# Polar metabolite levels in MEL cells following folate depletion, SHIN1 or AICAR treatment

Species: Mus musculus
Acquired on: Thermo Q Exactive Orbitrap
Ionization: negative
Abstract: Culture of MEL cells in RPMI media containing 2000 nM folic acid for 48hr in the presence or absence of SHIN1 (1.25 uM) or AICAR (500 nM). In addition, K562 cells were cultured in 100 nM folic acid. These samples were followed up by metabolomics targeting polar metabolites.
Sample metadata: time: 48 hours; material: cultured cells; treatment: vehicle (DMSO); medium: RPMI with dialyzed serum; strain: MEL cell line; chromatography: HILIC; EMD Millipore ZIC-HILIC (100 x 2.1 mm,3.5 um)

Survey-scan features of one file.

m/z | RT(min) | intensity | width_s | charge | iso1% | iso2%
536.504 | 1.76 | 4.1e5 | 14 | 1 | 37 | -
397.226 | 1.76 | 3.1e5 | 11 | 1 | 23 | -
644.600 | 1.76 | 2.5e5 | 20 | 1 | 60 | -
313.078 | 1.76 | 2.1e5 | 16 | 1 | 19 | -
868.574 | 1.76 | 2.0e5 | 20 | 1 | 44 | -
381.231 | 1.76 | 1.4e5 | 13 | - | - | -
724.531 | 1.76 | 1.3e5 | 40 | - | - | -
329.191 | 1.76 | 1.3e5 | 22 | 1 | 28 | -
485.278 | 1.76 | 8.7e4 | 13 | - | - | -
571.166 | 1.76 | 8.4e4 | 13 | - | - | -
743.544 | 1.76 | 7.2e4 | 29 | - | - | -
534.488 | 1.76 | 6.7e4 | 14 | - | - | -
309.174 | 1.78 | 8.5e5 | 11 | 1 | 16 | -
341.306 | 1.78 | 3.4e5 | 13 | 1 | 26 | -
816.542 | 1.78 | 2.6e5 | 17 | 1 | 49 | -
889.581 | 1.78 | 1.9e5 | 29 | 1 | 42 | 17
892.572 | 1.78 | 1.3e5 | 14 | - | - | -
840.543 | 1.78 | 1.3e5 | 14 | 1 | 63 | -
866.558 | 1.78 | 1.2e5 | 17 | 1 | 56 | -
689.476 | 1.78 | 1.1e5 | 16 | 1 | 53 | -
618.584 | 1.78 | 1.1e5 | 22 | 1 | 51 | -
388.155 | 1.78 | 9.7e4 | 13 | - | - | -
767.546 | 1.78 | 9.3e4 | 13 | - | - | -
564.536 | 1.78 | 8.4e4 | 16 | - | - | -
778.528 | 1.78 | 8.3e4 | 23 | 1 | 49 | -
894.588 | 1.78 | 8.1e4 | 22 | 1 | 60 | -
645.451 | 1.78 | 7.4e4 | 30 | 1 | 57 | -
790.526 | 1.81 | 6.2e5 | 19 | 1 | 43 | -
297.153 | 1.81 | 4.3e5 | 10 | 1 | 19 | -
844.575 | 1.81 | 4.1e5 | 24 | 1 | 47 | -
435.957 | 1.81 | 4.1e5 | 10 | - | - | -
253.217 | 1.81 | 4.0e5 | 20 | 1 | 17 | -
863.567 | 1.81 | 3.7e5 | 26 | 1 | 39 | -
778.563 | 1.81 | 3.7e5 | 37 | 1 | 50 | -
343.322 | 1.81 | 2.8e5 | 14 | 1 | 27 | -
336.327 | 1.81 | 2.7e5 | 16 | 1 | 24 | -
277.184 | 1.81 | 2.2e5 | 10 | - | - | -
714.510 | 1.81 | 1.6e5 | 22 | 1 | 36 | -
291.199 | 1.81 | 1.5e5 | 11 | - | - | -
269.248 | 1.81 | 1.5e5 | 14 | - | - | -
436.244 | 1.81 | 1.3e5 | 13 | - | - | -
832.573 | 1.81 | 1.3e5 | 24 | 1 | 52 | -
79.957 | 1.81 | 1.3e5 | 7 | - | - | -
750.547 | 1.81 | 1.2e5 | 37 | 1 | 43 | -
309.279 | 1.81 | 1.1e5 | 14 | - | - | -
870.590 | 1.81 | 1.0e5 | 19 | 1 | 50 | -
671.466 | 1.81 | 1.0e5 | 24 | 1 | 51 | -
699.497 | 1.81 | 8.7e4 | 39 | 1 | 63 | -
640.401 | 1.81 | 8.6e4 | 7 | - | - | -
632.600 | 1.81 | 8.6e4 | 19 | 1 | 47 | -
509.287 | 1.81 | 8.5e4 | 13 | - | - | -
74.737 | 1.81 | 7.0e4 | 7 | - | - | -
828.578 | 1.81 | 6.5e4 | 22 | 1 | 46 | -
315.290 | 1.83 | 8.4e5 | 16 | 1 | 23 | -
280.952 | 1.83 | 5.1e5 | 7 | - | - | -
369.980 | 1.83 | 4.7e5 | 9 | - | - | -
389.327 | 1.83 | 3.4e5 | 14 | 1 | 21 | -
241.217 | 1.83 | 2.4e5 | 11 | - | - | -
218.986 | 1.83 | 2.1e5 | 11 | - | - | -
390.239 | 1.83 | 1.9e5 | 11 | 1 | 33 | -
243.123 | 1.83 | 1.4e5 | 11 | - | - | -
279.233 | 1.83 | 9.7e4 | 17 | - | - | -
297.243 | 1.83 | 9.2e4 | 14 | - | - | -
415.343 | 1.83 | 9.1e4 | 14 | - | - | -
353.090 | 1.83 | 7.3e4 | 6 | - | - | -
155.144 | 1.83 | 7.2e4 | 7 | - | - | -
805.546 | 1.83 | 6.5e4 | 16 | - | - | -
227.201 | 1.85 | 5.8e5 | 14 | 1 | 16 | -
647.619 | 1.85 | 2.7e5 | 32 | 1 | 24 | -
196.984 | 1.85 | 2.0e5 | 13 | - | - | -
806.557 | 1.85 | 1.8e5 | 32 | 1 | 49 | -
716.526 | 1.85 | 1.4e5 | 39 | - | - | -
742.541 | 1.85 | 1.2e5 | 37 | - | - | -
248.079 | 1.85 | 9.4e4 | 13 | - | - | -
688.495 | 1.85 | 8.8e4 | 27 | - | - | -
447.134 | 1.85 | 8.7e4 | 11 | - | - | -
267.232 | 1.85 | 8.6e4 | 16 | - | - | -
673.483 | 1.85 | 7.8e4 | 66 | - | - | -
239.059 | 1.88 | 6.5e5 | 16 | - | - | -
205.159 | 1.88 | 5.9e5 | 14 | 1 | 18 | -
303.144 | 1.88 | 5.6e5 | 9 | 1 | 18 | -
804.579 | 1.88 | 2.6e5 | 39 | 1 | 47 | -
766.531 | 1.88 | 2.1e5 | 40 | 1 | 49 | -
223.028 | 1.88 | 1.8e5 | 19 | - | - | -
299.259 | 1.88 | 1.6e5 | 13 | - | - | -
506.288 | 1.88 | 1.3e5 | 16 | 1 | 36 | -
291.124 | 1.88 | 1.1e5 | 16 | 2 | 40 | -
788.549 | 1.88 | 1.0e5 | 30 | 1 | 53 | -
269.131 | 1.88 | 9.5e4 | 9 | - | - | -
528.272 | 1.88 | 8.7e4 | 17 | - | - | -
269.211 | 1.88 | 8.4e4 | 10 | - | - | -
833.612 | 1.88 | 8.1e4 | 59 | - | - | -
240.058 | 1.88 | 8.1e4 | 10 | - | - | -
623.321 | 1.88 | 6.7e4 | 16 | - | - | -
168.989 | 1.90 | 6.6e5 | 7 | - | - | -
297.146 | 1.90 | 6.0e5 | 9 | 1 | 13 | -
212.979 | 1.90 | 2.5e5 | 7 | - | - | -
277.144 | 1.90 | 2.4e5 | 12 | 1 | 17 | -
848.599 | 1.90 | 2.1e5 | 43 | - | - | -
524.299 | 1.90 | 1.5e5 | 17 | - | - | -
271.227 | 1.90 | 1.1e5 | 13 | - | - | -
621.306 | 1.90 | 1.1e5 | 17 | - | - | -
213.186 | 1.90 | 8.8e4 | 12 | - | - | -
698.515 | 1.90 | 8.5e4 | 30 | - | - | -
236.096 | 1.90 | 7.5e4 | 6 | - | - | -
199.170 | 1.93 | 6.7e5 | 12 | 1 | 12 | -
309.025 | 1.93 | 5.4e5 | 9 | 1 | 15 | -
219.175 | 1.93 | 2.4e5 | 17 | - | - | -
294.179 | 1.93 | 1.6e5 | 42 | - | - | -
299.201 | 1.93 | 1.3e5 | 13 | - | - | -
221.154 | 1.93 | 1.1e5 | 45 | - | - | -
221.131 | 1.93 | 8.5e4 | 7 | - | - | -
374.073 | 1.93 | 8.1e4 | 10 | - | - | -
269.139 | 1.95 | 7.0e5 | 9 | 1 | 16 | -
646.615 | 1.95 | 5.6e5 | 33 | - | - | -
822.580 | 1.95 | 2.3e5 | 49 | - | - | -
193.090 | 1.95 | 1.8e5 | 9 | - | - | -
517.082 | 1.95 | 7.8e4 | 9 | - | - | -
463.089 | 1.95 | 7.7e4 | 7 | - | - | -
597.304 | 1.97 | 5.3e5 | 17 | 1 | 31 | -
185.154 | 1.97 | 3.9e5 | 10 | 1 | 15 | -
407.083 | 1.97 | 1.8e5 | 12 | - | - | -
583.345 | 1.97 | 1.6e5 | 19 | - | - | -
522.283 | 1.97 | 1.4e5 | 16 | - | - | -
435.251 | 1.97 | 1.1e5 | 22 | - | - | -
211.134 | 1.97 | 8.2e4 | 13 | - | - | -
447.095 | 1.97 | 7.7e4 | 7 | - | - | -
464.315 | 1.97 | 7.2e4 | 16 | - | - | -
599.320 | 2.00 | 5.9e5 | 20 | 1 | 30 | 8
282.207 | 2.00 | 4.2e5 | 10 | 1 | 19 | -
242.030 | 2.00 | 3.5e5 | 7 | - | - | -
584.357 | 2.00 | 2.6e5 | 19 | 1 | 31 | -
496.267 | 2.00 | 2.6e5 | 16 | 1 | 28 | -
253.144 | 2.00 | 2.4e5 | 10 | - | - | -
435.095 | 2.00 | 2.0e5 | 13 | - | - | -
478.293 | 2.00 | 1.7e5 | 17 | 1 | 24 | -
452.278 | 2.00 | 1.4e5 | 16 | 1 | 37 | -
268.046 | 2.00 | 1.3e5 | 23 | - | - | -
619.290 | 2.00 | 8.0e4 | 14 | - | - | -
717.530 | 2.00 | 7.4e4 | 27 | - | - | -
209.154 | 2.00 | 7.3e4 | 10 | - | - | -
197.154 | 2.00 | 6.6e4 | 7 | - | - | -
263.140 | 2.02 | 2.7e5 | 10 | 1 | 21 | -
409.236 | 2.02 | 2.1e5 | 19 | 1 | 23 | -
273.025 | 2.02 | 2.1e5 | 12 | - | - | -
226.181 | 2.02 | 1.9e5 | 20 | - | - | -
571.289 | 2.02 | 1.6e5 | 16 | 1 | 29 | -
282.025 | 2.02 | 1.3e5 | 10 | - | - | -
331.030 | 2.02 | 1.3e5 | 9 | - | - | -
436.283 | 2.02 | 1.2e5 | 14 | - | - | -
268.191 | 2.02 | 1.1e5 | 10 | - | - | -
153.092 | 2.02 | 1.0e5 | 12 | - | - | -
162.982 | 2.02 | 7.7e4 | 6 | - | - | -
830.593 | 2.02 | 7.3e4 | 33 | - | - | -
569.273 | 2.02 | 6.7e4 | 12 | - | - | -
556.326 | 2.05 | 1.0e6 | 16 | 1 | 29 | 7
166.040 | 2.05 | 5.4e5 | 7 | - | - | -
254.030 | 2.05 | 4.6e5 | 9 | - | - | -
582.341 | 2.05 | 4.6e5 | 17 | - | - | -
149.009 | 2.05 | 3.5e5 | 7 | - | - | -
498.289 | 2.05 | 3.4e5 | 12 | 1 | 30 | -
554.310 | 2.05 | 2.1e5 | 14 | 1 | 25 | -
155.107 | 2.05 | 1.8e5 | 16 | - | - | -
467.277 | 2.05 | 1.3e5 | 17 | - | - | -
197.049 | 2.05 | 1.2e5 | 6 | - | - | -
763.564 | 2.05 | 1.1e5 | 36 | - | - | -
709.612 | 2.05 | 1.1e5 | 23 | 1 | 44 | -
433.079 | 2.05 | 1.1e5 | 10 | - | - | -
322.213 | 2.05 | 1.0e5 | 13 | - | - | -
249.032 | 2.05 | 9.8e4 | 7 | - | - | -
568.362 | 2.05 | 8.8e4 | 17 | - | - | -
270.207 | 2.05 | 6.9e4 | 7 | - | - | -
469.246 | 2.05 | 6.7e4 | 23 | - | - | -
243.014 | 2.07 | 9.0e5 | 9 | - | - | -
333.091 | 2.07 | 4.8e5 | 10 | 1 | 15 | -
192.048 | 2.07 | 4.3e5 | 9 | - | - | -
542.345 | 2.07 | 2.3e5 | 17 | 1 | 29 | -
255.014 | 2.07 | 2.0e5 | 10 | - | - | -
176.071 | 2.07 | 1.7e5 | 10 | - | - | -
229.046 | 2.07 | 1.5e5 | 9 | - | - | -
528.293 | 2.07 | 1.1e5 | 14 | - | - | -
296.041 | 2.07 | 9.2e4 | 12 | - | - | -
441.262 | 2.07 | 8.4e4 | 10 | - | - | -
377.073 | 2.07 | 7.4e4 | 10 | - | - | -
395.257 | 2.07 | 6.7e4 | 14 | - | - | -
316.031 | 2.09 | 2.2e5 | 9 | - | - | -
313.129 | 2.09 | 2.2e5 | 10 | - | - | -
273.061 | 2.09 | 2.1e5 | 9 | - | - | -
313.056 | 2.09 | 1.5e5 | 10 | - | - | -
221.081 | 2.09 | 1.3e5 | 9 | - | - | -
177.092 | 2.09 | 1.1e5 | 10 | - | - | -
201.113 | 2.09 | 1.1e5 | 14 | - | - | -
251.030 | 2.09 | 1.1e5 | 23 | - | - | -
451.090 | 2.09 | 9.7e4 | 12 | - | - | -
411.068 | 2.09 | 9.6e4 | 7 | - | - | -
289.101 | 2.09 | 8.8e4 | 7 | - | - | -
223.024 | 2.09 | 7.1e4 | 10 | - | - | -
285.025 | 2.12 | 8.9e5 | 10 | 1 | 14 | -
210.040 | 2.12 | 5.5e5 | 14 | - | - | -
174.040 | 2.12 | 4.3e5 | 7 | - | - | -
114.019 | 2.12 | 3.2e5 | 7 | - | - | -
211.024 | 2.12 | 2.7e5 | 10 | - | - | -
281.041 | 2.12 | 2.7e5 | 13 | - | - | -
125.012 | 2.12 | 2.1e5 | 9 | - | - | -
239.092 | 2.12 | 1.6e5 | 9 | - | - | -
239.140 | 2.12 | 1.4e5 | 69 | - | - | -
230.066 | 2.12 | 1.2e5 | 14 | - | - | -
98.996 | 2.12 | 1.1e5 | 6 | - | - | -
402.067 | 2.12 | 8.9e4 | 10 | - | - | -
169.123 | 2.12 | 8.5e4 | 14 | - | - | -
293.188 | 2.12 | 7.8e4 | 9 | - | - | -
471.261 | 2.12 | 7.7e4 | 33 | - | - | -
373.041 | 2.12 | 7.5e4 | 12 | - | - | -
335.125 | 2.12 | 7.4e4 | 10 | - | - | -
270.061 | 2.14 | 4.4e5 | 13 | - | - | -
240.160 | 2.14 | 3.0e5 | 12 | - | - | -
283.191 | 2.14 | 2.9e5 | 11 | - | - | -
353.210 | 2.14 | 1.8e5 | 12 | - | - | -
229.134 | 2.14 | 1.4e5 | 10 | - | - | -
481.245 | 2.14 | 1.0e5 | 35 | - | - | -
434.095 | 2.14 | 9.0e4 | 16 | - | - | -
391.052 | 2.14 | 8.7e4 | 13 | - | - | -
808.601 | 2.14 | 6.5e4 | 80 | - | - | -
72.993 | 2.17 | 9.3e5 | 7 | - | - | -
133.014 | 2.17 | 7.4e5 | 7 | - | - | -
319.118 | 2.17 | 5.6e5 | 9 | 1 | 17 | -
227.019 | 2.17 | 4.2e5 | 10 | - | - | -
195.102 | 2.17 | 2.5e5 | 9 | - | - | -
141.092 | 2.17 | 2.4e5 | 11 | - | - | -
314.015 | 2.17 | 2.1e5 | 10 | - | - | -
309.183 | 2.17 | 2.0e5 | 11 | - | - | -
239.103 | 2.17 | 1.7e5 | 9 | - | - | -
370.107 | 2.17 | 1.7e5 | 7 | - | - | -
305.051 | 2.17 | 1.3e5 | 13 | - | - | -
397.236 | 2.17 | 1.1e5 | 12 | - | - | -
276.072 | 2.17 | 1.1e5 | 11 | - | - | -
157.050 | 2.17 | 1.0e5 | 13 | - | - | -
246.120 | 2.17 | 8.9e4 | 7 | - | - | -
422.098 | 2.17 | 6.8e4 | 7 | - | - | -
515.084 | 2.19 | 7.1e5 | 9 | 1 | 23 | -
203.019 | 2.19 | 4.9e5 | 13 | - | - | -
151.113 | 2.19 | 3.7e5 | 9 | - | - | -
448.306 | 2.19 | 3.7e5 | 10 | 1 | 28 | -
238.035 | 2.19 | 3.6e5 | 10 | - | - | -
423.094 | 2.19 | 2.6e5 | 11 | - | - | -
465.105 | 2.19 | 2.6e5 | 9 | 1 | 20 | -
282.073 | 2.19 | 2.4e5 | 14 | - | - | -
275.040 | 2.19 | 2.3e5 | 9 | - | - | -
131.035 | 2.19 | 2.3e5 | 9 | - | - | -
593.062 | 2.19 | 2.0e5 | 9 | - | - | -
113.061 | 2.19 | 1.8e5 | 7 | - | - | -
482.253 | 2.19 | 1.6e5 | 30 | 2 | 66 | -
514.088 | 2.19 | 1.6e5 | 7 | - | - | -
958.520 | 2.19 | 1.5e5 | 13 | 2 | 118 | -
400.088 | 2.19 | 1.1e5 | 9 | - | - | -
347.061 | 2.19 | 1.1e5 | 11 | - | - | -
185.118 | 2.19 | 8.6e4 | 16 | - | - | -
145.123 | 2.19 | 8.2e4 | 6 | - | - | -
264.998 | 2.21 | 8.6e5 | 9 | 1 | 12 | -
265.157 | 2.21 | 4.9e5 | 10 | - | - | -
806.594 | 2.21 | 4.6e5 | 72 | 1 | 56 | -
187.007 | 2.21 | 3.4e5 | 7 | - | - | -
249.160 | 2.21 | 3.1e5 | 9 | - | - | -
481.100 | 2.21 | 2.2e5 | 9 | - | - | -
700.531 | 2.21 | 1.8e5 | 59 | 1 | 46 | -
224.067 | 2.21 | 1.8e5 | 10 | - | - | -
832.609 | 2.21 | 1.6e5 | 63 | - | - | -
470.254 | 2.21 | 1.6e5 | 23 | 2 | 44 | -
328.067 | 2.21 | 1.6e5 | 22 | - | - | -
266.030 | 2.21 | 1.1e5 | 11 | - | - | -
726.546 | 2.21 | 1.0e5 | 33 | - | - | -
136.040 | 2.21 | 7.9e4 | 20 | - | - | -
252.051 | 2.21 | 6.8e4 | 13 | - | - | -
283.045 | 2.24 | 8.0e5 | 7 | 1 | 14 | -
196.025 | 2.24 | 7.5e5 | 10 | 1 | 11 | -
113.012 | 2.24 | 4.9e5 | 7 | - | - | -
171.102 | 2.24 | 3.0e5 | 11 | - | - | -
166.014 | 2.24 | 2.4e5 | 11 | - | - | -
228.160 | 2.24 | 2.3e5 | 6 | - | - | -
308.234 | 2.24 | 2.3e5 | 9 | - | - | -
452.109 | 2.24 | 2.0e5 | 7 | - | - | -
331.067 | 2.24 | 2.0e5 | 10 | - | - | -
224.056 | 2.24 | 1.9e5 | 9 | - | - | -
218.066 | 2.24 | 1.8e5 | 7 | - | - | -
362.072 | 2.24 | 1.6e5 | 9 | - | - | -
243.050 | 2.24 | 1.5e5 | 14 | - | - | -
348.057 | 2.24 | 1.4e5 | 6 | - | - | -
353.062 | 2.24 | 1.4e5 | 10 | - | - | -
607.115 | 2.24 | 1.3e5 | 6 | - | - | -
225.003 | 2.24 | 1.3e5 | 10 | - | - | -
149.035 | 2.24 | 1.2e5 | 11 | - | - | -
312.083 | 2.24 | 1.1e5 | 13 | - | - | -
213.076 | 2.24 | 1.1e5 | 9 | - | - | -
312.072 | 2.24 | 1.0e5 | 7 | - | - | -
310.056 | 2.24 | 1.0e5 | 20 | - | - | -
457.246 | 2.24 | 9.7e4 | 20 | - | - | -
198.004 | 2.24 | 9.0e4 | 10 | - | - | -
269.077 | 2.24 | 8.4e4 | 16 | - | - | -
363.057 | 2.24 | 8.2e4 | 19 | - | - | -
299.052 | 2.24 | 8.1e4 | 9 | - | - | -
269.175 | 2.24 | 8.1e4 | 7 | - | - | -
481.748 | 2.24 | 8.0e4 | 35 | - | - | -
166.051 | 2.24 | 7.4e4 | 16 | - | - | -
222.040 | 2.24 | 7.1e4 | 14 | - | - | -
181.062 | 2.26 | 9.8e5 | 10 | 1 | 8 | -
159.030 | 2.26 | 9.7e5 | 14 | 1 | 6 | -
219.051 | 2.26 | 9.6e5 | 6 | - | - | -
185.027 | 2.26 | 9.0e5 | 10 | 1 | 9 | -
453.105 | 2.26 | 8.1e5 | 7 | 1 | 21 | -
226.035 | 2.26 | 7.5e5 | 14 | - | - | -
244.046 | 2.26 | 6.9e5 | 7 | - | - | -
199.024 | 2.26 | 6.3e5 | 16 | - | - | -
151.051 | 2.26 | 6.2e5 | 9 | - | - | -
333.046 | 2.26 | 6.0e5 | 9 | 1 | 13 | -
183.030 | 2.26 | 5.9e5 | 7 | - | - | -
405.084 | 2.26 | 5.9e5 | 6 | - | - | -
272.077 | 2.26 | 5.7e5 | 9 | - | - | -
209.093 | 2.26 | 5.4e5 | 7 | - | - | -
241.084 | 2.26 | 4.1e5 | 6 | - | - | -
483.115 | 2.26 | 4.0e5 | 9 | 1 | 20 | -
227.067 | 2.26 | 3.8e5 | 10 | - | - | -
142.014 | 2.26 | 3.8e5 | 11 | - | - | -
295.057 | 2.26 | 3.7e5 | 7 | - | - | -
254.697 | 2.26 | 3.6e5 | 9 | 3 | 31 | -
242.066 | 2.26 | 2.8e5 | 6 | - | - | -
157.087 | 2.26 | 2.8e5 | 6 | - | - | -
283.057 | 2.26 | 2.7e5 | 9 | - | - | -
263.076 | 2.26 | 2.6e5 | 6 | - | - | -
341.062 | 2.26 | 2.5e5 | 7 | - | - | -
319.067 | 2.26 | 2.4e5 | 7 | - | - | -
111.045 | 2.26 | 2.2e5 | 7 | - | - | -
254.066 | 2.26 | 2.2e5 | 10 | - | - | -
240.062 | 2.26 | 2.2e5 | 4 | - | - | -
421.079 | 2.26 | 2.2e5 | 6 | - | - | -
285.072 | 2.26 | 2.1e5 | 9 | - | - | -
265.046 | 2.26 | 2.0e5 | 14 | - | - | -
344.062 | 2.26 | 2.0e5 | 10 | - | - | -
271.045 | 2.26 | 1.9e5 | 9 | - | - | -
414.067 | 2.26 | 1.9e5 | 29 | - | - | -
376.088 | 2.26 | 1.8e5 | 7 | - | - | -
404.085 | 2.26 | 1.8e5 | 7 | - | - | -
211.072 | 2.26 | 1.8e5 | 10 | - | - | -
155.035 | 2.26 | 1.7e5 | 7 | - | - | -
141.019 | 2.26 | 1.7e5 | 16 | - | - | -
439.099 | 2.26 | 1.7e5 | 6 | - | - | -
183.102 | 2.26 | 1.6e5 | 7 | - | - | -
284.041 | 2.26 | 1.6e5 | 14 | - | - | -
378.241 | 2.26 | 1.6e5 | 7 | - | - | -
127.076 | 2.26 | 1.6e5 | 6 | - | - | -
325.067 | 2.26 | 1.6e5 | 11 | - | - | -
307.067 | 2.26 | 1.5e5 | 10 | - | - | -
297.072 | 2.26 | 1.4e5 | 14 | - | - | -
154.087 | 2.26 | 1.4e5 | 7 | - | - | -
344.035 | 2.26 | 1.4e5 | 9 | - | - | -
398.072 | 2.26 | 1.3e5 | 6 | - | - | -
192.030 | 2.26 | 1.3e5 | 9 | - | - | -
482.119 | 2.26 | 1.3e5 | 7 | - | - | -
180.030 | 2.26 | 1.3e5 | 17 | - | - | -
386.073 | 2.26 | 1.3e5 | 16 | - | - | -
313.067 | 2.26 | 1.3e5 | 19 | - | - | -
330.083 | 2.26 | 1.3e5 | 13 | - | - | -
309.072 | 2.26 | 1.2e5 | 7 | - | - | -
300.072 | 2.26 | 1.2e5 | 13 | - | - | -
215.092 | 2.26 | 1.2e5 | 6 | - | - | -
358.078 | 2.26 | 1.2e5 | 11 | - | - | -
315.083 | 2.26 | 1.1e5 | 11 | - | - | -
303.083 | 2.26 | 1.0e5 | 7 | - | - | -
301.067 | 2.26 | 9.8e4 | 16 | - | - | -
239.067 | 2.26 | 9.5e4 | 11 | - | - | -
385.088 | 2.26 | 9.3e4 | 11 | - | - | -
284.077 | 2.26 | 9.2e4 | 11 | - | - | -
343.078 | 2.26 | 9.1e4 | 22 | - | - | -
254.078 | 2.26 | 9.1e4 | 6 | - | - | -
316.115 | 2.26 | 9.0e4 | 7 | - | - | -
239.031 | 2.26 | 8.9e4 | 16 | - | - | -
780.576 | 2.26 | 8.8e4 | 70 | - | - | -
258.027 | 2.26 | 7.8e4 | 19 | - | - | -
259.082 | 2.26 | 7.8e4 | 19 | - | - | -
372.057 | 2.26 | 7.6e4 | 26 | - | - | -
339.083 | 2.26 | 7.4e4 | 20 | - | - | -
187.097 | 2.26 | 6.8e4 | 14 | - | - | -
360.057 | 2.29 | 4.5e5 | 19 | - | - | -
526.164 | 2.29 | 4.1e5 | 6 | 1 | 35 | -
298.056 | 2.29 | 3.9e5 | 14 | - | - | -
274.056 | 2.29 | 3.6e5 | 22 | - | - | -
241.144 | 2.29 | 3.3e5 | 6 | - | - | -
163.051 | 2.29 | 3.2e5 | 9 | - | - | -
323.106 | 2.29 | 2.3e5 | 10 | - | - | -
151.999 | 2.29 | 2.0e5 | 11 | - | - | -
207.012 | 2.29 | 1.7e5 | 13 | - | - | -
355.078 | 2.29 | 1.6e5 | 22 | - | - | -
281.077 | 2.29 | 1.1e5 | 17 | - | - | -
415.099 | 2.29 | 9.5e4 | 13 | - | - | -
184.038 | 2.29 | 8.8e4 | 10 | - | - | -
169.087 | 2.29 | 6.8e4 | 24 | - | - | -
234.061 | 2.31 | 8.4e5 | 23 | 1 | 8 | 11
202.108 | 2.31 | 2.7e5 | 24 | - | - | -
128.011 | 2.33 | 2.0e5 | 10 | - | - | -
87.045 | 2.33 | 1.8e5 | 11 | - | - | -
447.095 | 2.33 | 1.0e5 | 10 | - | - | -
